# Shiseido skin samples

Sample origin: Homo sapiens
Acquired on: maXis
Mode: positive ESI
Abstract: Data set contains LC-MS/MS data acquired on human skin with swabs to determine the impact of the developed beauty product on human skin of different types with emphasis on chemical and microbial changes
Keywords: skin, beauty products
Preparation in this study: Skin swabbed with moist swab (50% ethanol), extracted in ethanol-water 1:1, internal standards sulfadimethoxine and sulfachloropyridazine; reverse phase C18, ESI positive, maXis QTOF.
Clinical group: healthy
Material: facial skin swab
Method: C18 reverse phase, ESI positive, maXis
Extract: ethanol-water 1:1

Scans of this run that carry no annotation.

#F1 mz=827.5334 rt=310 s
20-100%	825.9674,827.5322
5-20%	235.1502,243.1665,263.8551,321.9422,375.0077,481.9646,493.7419,527.5830,541.8100,644.7693,658.7267,684.7542,690.2232,727.2165,753.6155,826.0241

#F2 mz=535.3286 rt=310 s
20-100%	117.0904,127.0732,131.1066,133.0889,157.1223,232.8435,261.1324,262.1282,272.0635,323.8575,350.1716,392.8890,411.6736,457.3409,458.8161,533.3129,533.3478,535.3228

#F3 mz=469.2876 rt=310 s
20-100%	111.0768,117.0864,141.0932,149.1138,197.1081,272.1619,279.1734,284.1835,315.3720,323.1985,349.8927,373.0870,401.2454,411.3685,413.2969,427.4641,458.1975,467.2723

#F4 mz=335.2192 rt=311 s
20-100%	335.2189
5-20%	119.0841,125.0236,160.9918,197.1345,209.0564,226.8745,255.1834,257.0318,269.1049,281.0935,333.2033
0-5%	227.9262,317.2055

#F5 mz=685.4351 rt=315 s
20-100%	103.0759,117.0906,133.0843,147.1029,161.1169,683.3940
5-20%	87.0818,89.0574,175.1301,177.1104,191.1328,199.1026,268.2651,341.2240,587.1074,682.3993,682.9261,683.8923

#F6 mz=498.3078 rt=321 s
20-100%	117.0915,498.3125
5-20%	103.0777,133.0846,147.1026,165.1091,177.1148,209.0750,215.0549,223.1456,238.1482,245.1503,283.1714,372.6796,447.2581,491.2798,495.2978,495.8105

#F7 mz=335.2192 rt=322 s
20-100%	335.2189
0-5%	149.0581,151.0753,191.1470,192.0910,209.1078,223.0240,231.1440,255.0913,259.0897,309.1082,310.8844,317.2104,317.3110,319.2575,319.2889,333.2021,333.2861

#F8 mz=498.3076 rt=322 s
20-100%	103.0753,117.0901,131.1073,147.1036,177.1118,495.7976,498.3094
5-20%	133.0860,161.1156,165.0950,171.1005,191.1249,223.1504,248.9383,419.2227,426.2448,426.6514,447.2704

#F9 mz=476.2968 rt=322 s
20-100%	117.0934,476.2929
5-20%	89.0586,99.0795,147.1046,161.1144,188.0841,189.0912,201.1305,203.0549,231.1420,315.1886,387.2239,449.1232,456.3015,457.3000,473.2917,473.8116

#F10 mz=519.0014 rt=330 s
20-100%	384.0440,388.2327,498.4886,507.4986,517.3937
5-20%	103.0727,249.1642,293.1755,370.6633,388.0458,434.3334,457.0603,461.9604,505.3181,508.0204,508.4963,510.5302,517.3127

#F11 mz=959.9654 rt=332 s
20-100%	959.9713
5-20%	194.1140,287.1669,387.2312,424.4771,456.2666,513.8464,561.5923,564.8742,682.6804,725.4113,737.4376,815.1041,847.6982,900.2961,903.0300,941.9670,956.5245

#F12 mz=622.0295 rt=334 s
20-100%	622.0317
5-20%	102.0987,103.0776,177.1227,227.8942,267.9435,271.1747,275.2089,308.9987,318.0174,327.8169,356.9922,360.8590,371.2429,385.2173,437.1785,546.3660,563.3126
